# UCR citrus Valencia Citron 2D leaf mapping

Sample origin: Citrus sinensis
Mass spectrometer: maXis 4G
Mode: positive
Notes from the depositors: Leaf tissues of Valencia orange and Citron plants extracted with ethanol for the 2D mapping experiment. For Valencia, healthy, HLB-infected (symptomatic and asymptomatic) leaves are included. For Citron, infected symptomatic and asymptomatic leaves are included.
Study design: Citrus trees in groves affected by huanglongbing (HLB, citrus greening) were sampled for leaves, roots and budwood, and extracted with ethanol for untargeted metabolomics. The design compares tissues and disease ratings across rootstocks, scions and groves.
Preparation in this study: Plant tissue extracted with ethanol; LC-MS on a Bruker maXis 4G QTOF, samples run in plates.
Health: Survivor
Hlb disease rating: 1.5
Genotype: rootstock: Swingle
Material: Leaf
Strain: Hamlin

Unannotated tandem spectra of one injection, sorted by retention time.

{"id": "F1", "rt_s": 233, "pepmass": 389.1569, "mz": [130.065, 163.104, 167.043, 170.062, 177.014, 177.035, 177.100, 182.038, 199.143, 205.070, 235.036, 244.060, 253.909, 255.072, 259.105, 262.015, 271.101, 290.084, 296.046, 305.877, 308.086, 310.076, 321.100, 323.777, 325.145, 347.169, 352.870, 361.144, 362.180, 368.181, 369.794, 376.678, 379.104, 380.147, 387.054, 389.155], "rel": [162, 13, 13, 26, 23, 14, 15, 18, 16, 14, 16, 17, 14, 14, 16, 14, 16, 16, 15, 19, 26, 14, 13, 16, 49, 26, 17, 14, 13, 15, 13, 18, 14, 18, 15, 999]}

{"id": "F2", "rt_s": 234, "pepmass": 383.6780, "mz": [130.063, 136.076, 153.021, 154.025, 160.073, 193.064, 207.151, 222.067, 239.074, 241.118, 243.003, 243.172, 257.082, 259.041, 269.080, 284.071, 287.142, 288.088, 291.103, 299.053, 306.137, 308.914, 313.151, 328.075, 333.104, 339.665, 340.160, 359.660, 361.682, 369.677, 372.144, 374.677, 375.157, 379.069, 382.100, 383.677], "rel": [64, 39, 60, 32, 31, 33, 38, 32, 44, 35, 31, 32, 51, 31, 32, 46, 33, 54, 32, 32, 32, 33, 47, 45, 38, 31, 36, 32, 37, 99, 32, 142, 47, 37, 49, 999]}

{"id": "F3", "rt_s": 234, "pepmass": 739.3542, "mz": [126.054, 155.080, 159.091, 167.115, 177.056, 195.076, 195.111, 204.111, 212.103, 212.141, 213.102, 217.132, 256.152, 281.080, 284.141, 287.090, 309.151, 309.189, 353.199, 366.179, 370.177, 381.202, 382.849, 393.152, 398.208, 450.251, 500.267, 508.255, 517.252, 564.295, 592.271, 625.311, 642.302, 643.303, 711.368, 739.359], "rel": [28, 57, 58, 31, 32, 21, 42, 25, 68, 31, 32, 22, 51, 22, 52, 38, 36, 51, 63, 23, 32, 21, 21, 22, 23, 52, 28, 22, 46, 27, 37, 31, 96, 55, 48, 999]}

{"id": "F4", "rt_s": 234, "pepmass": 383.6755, "mz": [130.063, 133.067, 136.076, 157.043, 163.041, 168.065, 170.058, 195.022, 219.019, 219.136, 239.071, 275.161, 282.151, 301.073, 302.122, 311.113, 312.900, 313.155, 319.216, 330.064, 337.097, 343.367, 345.053, 356.928, 357.869, 361.128, 362.368, 364.424, 369.142, 370.663, 375.170, 376.672, 379.082, 381.147, 381.204, 383.679], "rel": [48, 29, 36, 54, 28, 33, 35, 31, 28, 28, 29, 29, 28, 33, 62, 28, 45, 36, 31, 35, 44, 31, 28, 29, 31, 41, 48, 29, 48, 35, 102, 41, 59, 36, 29, 999]}

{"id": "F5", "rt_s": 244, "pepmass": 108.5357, "mz": [87.002, 89.506, 96.007, 98.512, 105.016], "rel": [182, 111, 106, 999, 84]}

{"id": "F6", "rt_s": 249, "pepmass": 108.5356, "mz": [87.002, 89.508, 98.511, 105.016, 106.500], "rel": [175, 120, 999, 111, 54]}

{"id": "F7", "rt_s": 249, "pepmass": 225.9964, "mz": [90.977, 117.980, 131.045, 146.960, 156.973, 159.050, 165.056, 169.066, 170.028, 171.081, 175.038, 180.991, 182.992, 183.079, 183.943, 184.096, 184.948, 184.969, 186.069, 187.038, 187.077, 199.037, 200.049, 201.049, 202.113, 202.980, 207.983, 209.977, 211.067, 214.060, 225.994], "rel": [247, 165, 278, 216, 185, 577, 175, 258, 309, 185, 999, 185, 247, 144, 216, 216, 227, 288, 453, 237, 216, 268, 165, 185, 340, 433, 185, 206, 309, 721, 319]}

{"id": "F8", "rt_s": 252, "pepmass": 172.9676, "mz": [84.963, 88.952, 116.986, 148.020, 148.936, 150.014, 152.030, 155.030, 156.959, 161.034, 164.041, 168.018], "rel": [140, 55, 80, 80, 72, 999, 110, 102, 93, 102, 135, 80]}

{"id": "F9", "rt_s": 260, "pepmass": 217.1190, "mz": [83.021, 125.872, 132.005, 133.044, 135.082, 135.116, 161.038, 162.137, 170.039, 173.046, 174.068, 179.046, 180.005, 189.065, 192.898, 193.059, 193.963, 194.992, 195.044, 202.067, 205.043, 214.069, 217.116], "rel": [82, 208, 69, 106, 151, 102, 192, 86, 375, 257, 90, 379, 77, 110, 126, 298, 53, 82, 139, 147, 77, 49, 999]}

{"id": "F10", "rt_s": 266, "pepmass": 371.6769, "mz": [203.034, 212.107, 221.115, 226.113, 247.002, 255.110, 259.094, 259.125, 271.104, 290.141, 291.141, 313.690, 327.156, 327.652, 328.153, 329.667, 340.658, 340.898, 341.156, 349.665, 350.168, 354.878, 355.255, 362.669, 363.126, 365.198, 371.676], "rel": [15, 16, 13, 14, 14, 13, 22, 18, 16, 20, 14, 13, 18, 38, 14, 16, 118, 20, 41, 87, 60, 23, 17, 53, 21, 21, 999]}

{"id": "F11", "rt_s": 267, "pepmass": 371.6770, "mz": [153.060, 170.044, 184.192, 190.069, 212.117, 221.110, 229.094, 254.108, 255.117, 257.114, 265.123, 296.123, 297.878, 299.151, 301.141, 305.131, 308.169, 313.118, 314.150, 315.007, 327.153, 328.131, 329.349, 335.674, 340.659, 341.151, 342.664, 348.670, 349.053, 349.664, 350.159, 353.675, 354.885, 362.670, 363.167, 371.677], "rel": [22, 19, 18, 16, 20, 22, 24, 23, 19, 24, 18, 21, 16, 23, 27, 17, 17, 28, 38, 19, 55, 18, 17, 29, 38, 62, 33, 17, 32, 142, 30, 21, 21, 65, 27, 999]}

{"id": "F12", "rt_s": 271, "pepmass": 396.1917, "mz": [113.004, 175.068, 177.053, 201.083, 206.051, 210.013, 211.958, 241.086, 252.094, 254.130, 262.911, 267.082, 281.075, 296.122, 297.144, 299.097, 301.868, 315.669, 333.668, 339.652, 353.700, 357.129, 367.189, 367.680, 373.196, 373.657, 373.686, 374.209, 375.210, 377.748, 382.198, 382.702, 383.204, 389.197, 392.351, 396.191], "rel": [30, 30, 33, 38, 33, 29, 40, 38, 36, 30, 43, 28, 30, 33, 63, 33, 28, 32, 30, 59, 31, 29, 57, 46, 30, 33, 31, 31, 35, 29, 184, 79, 38, 39, 35, 999]}

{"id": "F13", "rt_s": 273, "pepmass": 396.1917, "mz": [192.086, 196.130, 199.064, 202.072, 208.086, 221.112, 228.101, 229.088, 246.041, 252.874, 258.116, 266.134, 297.096, 297.135, 297.318, 302.082, 309.721, 310.673, 317.152, 325.105, 325.653, 331.668, 333.665, 349.032, 349.902, 357.377, 358.383, 362.078, 370.149, 374.191, 374.675, 382.197, 382.683, 383.130, 387.681, 396.192], "rel": [16, 16, 16, 17, 15, 17, 18, 25, 16, 16, 17, 18, 16, 31, 23, 15, 24, 19, 16, 17, 20, 19, 21, 16, 18, 20, 16, 21, 20, 22, 16, 107, 29, 16, 88, 999]}

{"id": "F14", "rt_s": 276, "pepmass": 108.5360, "mz": [87.004, 96.005, 103.984, 105.013], "rel": [999, 150, 197, 263]}

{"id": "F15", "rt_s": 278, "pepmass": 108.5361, "mz": [87.007, 95.995, 98.511], "rel": [336, 75, 999]}

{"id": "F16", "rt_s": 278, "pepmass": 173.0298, "mz": [84.958, 113.955, 115.040, 118.984, 121.881, 122.019, 126.973, 127.073, 131.913, 131.953, 132.005, 134.984, 148.025, 149.027, 150.014, 164.097, 167.939, 168.023, 170.039, 170.949], "rel": [287, 60, 143, 88, 127, 151, 72, 84, 88, 88, 52, 103, 111, 127, 999, 80, 107, 147, 107, 64]}

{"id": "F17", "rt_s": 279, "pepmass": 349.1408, "mz": [110.976, 153.124, 163.039, 187.017, 206.944, 225.120, 229.084, 230.933, 237.114, 243.099, 252.907, 275.009, 285.043, 285.881, 289.922, 291.882, 292.087, 300.909, 301.746, 302.888, 304.048, 306.049, 307.053, 307.101, 308.900, 311.022, 320.880, 322.896, 324.876, 325.104, 331.037, 334.398, 336.961, 338.877, 340.910, 347.185], "rel": [296, 247, 395, 308, 222, 247, 999, 284, 321, 148, 197, 407, 197, 222, 271, 456, 333, 321, 456, 382, 234, 407, 197, 247, 259, 271, 259, 358, 185, 358, 247, 382, 271, 481, 345, 210]}

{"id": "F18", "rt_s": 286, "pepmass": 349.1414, "mz": [120.081, 183.077, 190.914, 197.048, 229.074, 234.014, 255.021, 255.902, 268.843, 278.923, 283.009, 287.012, 298.899, 300.914, 308.903, 310.076, 310.911, 315.982, 321.071, 326.920, 329.119, 330.886, 339.388, 341.856, 349.140], "rel": [70, 61, 79, 54, 48, 100, 109, 48, 58, 70, 51, 67, 115, 76, 106, 58, 100, 61, 58, 127, 82, 76, 67, 109, 999]}

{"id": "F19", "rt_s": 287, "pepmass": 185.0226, "mz": [96.994, 120.956, 128.066, 133.980, 140.956, 141.067, 142.984, 143.999, 144.992, 152.091, 157.030, 157.066, 159.970, 160.968, 161.028, 163.003, 163.116, 170.041, 172.960, 173.047, 174.970, 176.041, 176.226, 178.993, 179.049, 181.013], "rel": [528, 228, 471, 300, 342, 300, 913, 471, 585, 599, 357, 243, 214, 342, 885, 357, 300, 999, 271, 314, 257, 471, 400, 271, 785, 285]}

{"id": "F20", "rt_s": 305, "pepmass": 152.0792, "mz": [90.975, 97.989, 102.047, 106.988, 109.045, 113.058, 117.973, 118.032, 128.983, 129.020, 129.066, 131.000, 132.040, 134.064, 134.100, 146.029, 150.076], "rel": [520, 604, 583, 500, 458, 583, 375, 437, 291, 541, 999, 416, 687, 437, 395, 500, 625]}

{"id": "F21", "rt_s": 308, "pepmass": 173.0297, "mz": [132.004, 133.040, 133.977, 141.040, 143.996, 150.013, 150.077, 150.938, 151.017, 152.028, 156.965, 157.985, 170.045, 173.026], "rel": [87, 75, 98, 63, 94, 999, 102, 43, 90, 150, 126, 94, 126, 130]}

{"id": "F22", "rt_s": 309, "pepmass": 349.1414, "mz": [123.084, 212.984, 214.918, 230.934, 259.030, 260.050, 270.922, 271.917, 277.903, 284.931, 298.082, 300.907, 306.900, 310.921, 318.060, 320.858, 323.386, 324.693, 327.907, 328.074, 331.068, 334.144, 334.887, 335.662, 339.107, 347.143, 347.183, 349.140], "rel": [80, 54, 60, 49, 47, 57, 62, 49, 72, 60, 72, 65, 65, 52, 62, 57, 67, 49, 72, 91, 52, 70, 54, 52, 135, 65, 999, 484]}

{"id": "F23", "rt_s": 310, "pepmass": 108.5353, "mz": [87.002, 90.956, 95.004, 96.006], "rel": [999, 77, 192, 583]}

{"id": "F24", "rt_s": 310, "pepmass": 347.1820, "mz": [118.074, 153.013, 169.016, 175.042, 194.902, 195.100, 218.011, 222.895, 227.079, 229.085, 243.175, 244.038, 256.907, 258.048, 262.912, 264.979, 269.086, 278.892, 285.085, 296.888, 303.368, 309.922, 315.047, 320.888, 321.167, 328.201, 328.237, 334.996, 342.387, 345.062, 345.215, 347.182], "rel": [94, 148, 94, 78, 86, 90, 66, 70, 90, 82, 156, 78, 113, 59, 98, 109, 66, 86, 66, 105, 66, 62, 105, 70, 70, 70, 51, 62, 125, 82, 94, 999]}

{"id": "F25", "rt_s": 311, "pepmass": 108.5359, "mz": [77.999, 87.001, 95.031, 96.009, 97.026], "rel": [606, 999, 459, 835, 442]}

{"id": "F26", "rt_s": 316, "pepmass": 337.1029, "mz": [123.074, 131.076, 132.929, 139.075, 151.119, 202.897, 212.917, 229.085, 242.059, 250.958, 260.913, 261.002, 261.098, 262.113, 264.932, 269.912, 271.081, 275.169, 276.874, 276.902, 285.896, 286.022, 288.201, 289.091, 290.084, 290.910, 292.947, 301.100, 303.974, 312.123, 312.958, 314.920, 316.115, 317.992, 325.907, 337.107], "rel": [38, 32, 44, 50, 48, 42, 34, 38, 67, 61, 63, 52, 143, 52, 34, 65, 76, 61, 44, 32, 76, 38, 57, 126, 34, 38, 38, 42, 50, 67, 67, 48, 38, 42, 69, 999]}

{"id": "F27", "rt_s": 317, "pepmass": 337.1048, "mz": [101.002, 109.965, 142.026, 150.066, 150.882, 157.018, 177.037, 177.060, 201.053, 231.173, 260.944, 261.096, 263.209, 266.905, 276.910, 277.907, 278.919, 283.949, 290.895, 294.103, 294.914, 295.937, 296.922, 297.097, 305.899, 305.917, 308.904, 312.919, 313.925, 325.925, 328.849, 329.087, 331.908, 331.957, 335.243, 337.105], "rel": [46, 54, 44, 32, 28, 29, 35, 44, 34, 32, 37, 54, 37, 28, 29, 37, 34, 49, 29, 26, 26, 32, 122, 44, 32, 35, 31, 40, 31, 38, 37, 32, 38, 28, 29, 999]}

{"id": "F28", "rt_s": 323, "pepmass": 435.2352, "mz": [123.064, 152.952, 176.029, 178.042, 185.037, 222.138, 229.081, 230.091, 242.869, 244.907, 250.943, 282.871, 308.359, 314.969, 328.932, 338.906, 341.062, 350.418, 350.868, 352.367, 360.850, 366.875, 367.882, 368.865, 369.840, 371.836, 377.239, 379.866, 395.836, 396.868, 398.866, 404.997, 406.854, 415.912, 417.238, 435.235], "rel": [25, 22, 21, 31, 39, 27, 47, 24, 25, 25, 21, 33, 33, 23, 20, 21, 36, 21, 34, 32, 22, 41, 34, 19, 24, 21, 45, 28, 19, 26, 27, 23, 36, 22, 25, 999]}

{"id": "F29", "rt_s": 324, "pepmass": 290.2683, "mz": [118.085, 170.069, 174.960, 187.041, 191.056, 201.096, 205.040, 209.937, 211.063, 221.924, 222.944, 229.090, 238.941, 242.244, 243.258, 246.247, 249.130, 249.859, 249.953, 250.837, 251.069, 251.757, 259.935, 265.068, 269.925, 272.253, 272.929, 275.065, 279.930, 286.219, 288.094, 288.288, 290.267], "rel": [62, 65, 42, 86, 30, 62, 39, 58, 62, 46, 60, 46, 46, 86, 79, 79, 53, 25, 37, 30, 134, 25, 39, 51, 69, 51, 32, 104, 118, 58, 60, 90, 999]}

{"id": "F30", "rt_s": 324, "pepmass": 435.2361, "mz": [202.988, 244.066, 257.938, 259.031, 259.073, 264.278, 284.847, 292.976, 329.046, 329.885, 330.069, 336.901, 341.947, 343.981, 347.148, 350.405, 350.858, 358.876, 359.353, 359.915, 362.678, 368.866, 370.395, 370.967, 378.871, 379.875, 381.865, 396.073, 397.345, 398.840, 402.923, 403.450, 416.110, 416.347, 426.989, 435.237], "rel": [101, 94, 87, 84, 57, 77, 77, 101, 70, 84, 67, 144, 57, 90, 77, 107, 60, 84, 111, 104, 101, 57, 70, 70, 70, 114, 154, 57, 97, 57, 64, 97, 84, 97, 60, 999]}

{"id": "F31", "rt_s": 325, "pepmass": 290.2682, "mz": [149.991, 172.089, 183.076, 192.985, 194.911, 207.072, 208.049, 212.067, 215.066, 228.965, 229.091, 242.244, 244.260, 251.071, 263.922, 265.011, 266.075, 269.100, 270.803, 272.259, 272.921, 287.121, 290.269], "rel": [102, 102, 89, 72, 119, 93, 89, 119, 80, 114, 72, 377, 76, 343, 68, 106, 110, 110, 123, 89, 89, 102, 999]}

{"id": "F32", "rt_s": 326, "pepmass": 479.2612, "mz": [77.040, 135.077, 161.034, 169.036, 185.044, 200.057, 206.032, 229.070, 229.088, 233.149, 251.067, 252.072, 260.045, 269.080, 270.083, 274.891, 287.852, 290.892, 323.885, 332.885, 362.866, 372.877, 387.857, 391.176, 392.173, 396.872, 404.851, 408.388, 419.795, 430.776, 453.690, 458.330, 461.244, 468.542, 476.135, 479.262], "rel": [14, 11, 12, 13, 16, 12, 16, 22, 16, 11, 182, 29, 16, 34, 26, 17, 13, 12, 13, 12, 11, 13, 15, 28, 17, 12, 15, 12, 12, 13, 16, 16, 13, 16, 14, 999]}

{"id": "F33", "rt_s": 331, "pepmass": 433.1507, "mz": [135.073, 142.034, 165.989, 195.134, 213.089, 226.055, 233.935, 239.979, 245.122, 262.917, 283.058, 288.060, 306.897, 308.101, 314.078, 316.046, 342.341, 345.059, 349.131, 350.071, 357.067, 362.973, 367.837, 373.871, 375.119, 381.924, 385.094, 388.084, 389.944, 390.818, 400.113, 403.104, 404.114, 413.029, 419.111, 419.689], "rel": [116, 168, 137, 174, 142, 126, 116, 158, 142, 121, 116, 116, 168, 158, 258, 121, 184, 279, 121, 116, 205, 131, 137, 137, 231, 121, 542, 152, 205, 163, 263, 999, 221, 126, 116, 221]}

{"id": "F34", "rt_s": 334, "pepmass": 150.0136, "mz": [108.900, 122.021, 131.974, 132.002, 148.058, 150.013], "rel": [71, 71, 55, 213, 107, 999]}

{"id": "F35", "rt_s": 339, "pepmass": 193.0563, "mz": [130.017, 133.028, 135.043, 138.031, 139.044, 143.014, 149.035, 150.049, 152.035, 156.043, 161.039, 167.024, 168.947, 170.056, 170.990, 176.069, 178.027, 179.056, 183.074, 187.973], "rel": [770, 999, 416, 291, 333, 458, 604, 520, 520, 708, 854, 395, 354, 833, 375, 687, 375, 458, 541, 354]}

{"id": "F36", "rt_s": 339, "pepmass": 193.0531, "mz": [119.087, 133.026, 135.045, 137.060, 143.001, 147.042, 152.031, 156.043, 157.028, 161.036, 163.071, 165.053, 170.044, 170.969, 171.011, 174.056, 178.022, 179.039, 193.051], "rel": [83, 218, 97, 65, 73, 110, 94, 51, 83, 194, 89, 62, 197, 59, 30, 86, 183, 118, 999]}

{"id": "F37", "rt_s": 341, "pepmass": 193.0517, "mz": [84.962, 98.986, 125.990, 126.989, 132.904, 135.042, 137.058, 143.086, 145.976, 148.111, 149.058, 150.036, 151.029, 153.002, 153.020, 165.072, 167.968, 168.951, 170.040, 171.012, 176.040, 178.027, 179.023, 179.045, 179.970, 184.052, 193.049], "rel": [81, 62, 85, 104, 111, 55, 65, 94, 78, 55, 46, 101, 78, 124, 94, 59, 107, 59, 231, 91, 85, 98, 65, 107, 98, 88, 999]}

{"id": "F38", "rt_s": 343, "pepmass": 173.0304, "mz": [87.046, 122.119, 125.984, 131.999, 150.014, 151.016, 167.065], "rel": [147, 85, 94, 219, 999, 98, 174]}

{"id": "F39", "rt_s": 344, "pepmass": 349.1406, "mz": [98.033, 200.087, 204.933, 229.050, 231.040, 250.932, 255.113, 256.210, 258.865, 260.917, 265.988, 271.928, 279.029, 280.916, 288.889, 292.912, 297.139, 302.934, 306.940, 307.884, 309.375, 310.679, 315.119, 317.113, 320.891, 320.936, 329.061, 332.386, 335.961, 336.888, 339.176, 340.390, 341.902, 349.136], "rel": [154, 154, 79, 88, 79, 79, 70, 145, 176, 145, 84, 84, 136, 132, 172, 101, 66, 97, 75, 57, 84, 53, 110, 141, 75, 114, 110, 154, 75, 132, 106, 145, 114, 999]}

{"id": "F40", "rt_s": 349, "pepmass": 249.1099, "mz": [125.089, 172.965, 172.993, 202.935, 203.025, 213.013, 215.110, 218.910, 225.076, 229.283, 233.971, 242.940, 249.107], "rel": [53, 42, 53, 42, 87, 57, 36, 36, 53, 30, 57, 30, 999]}
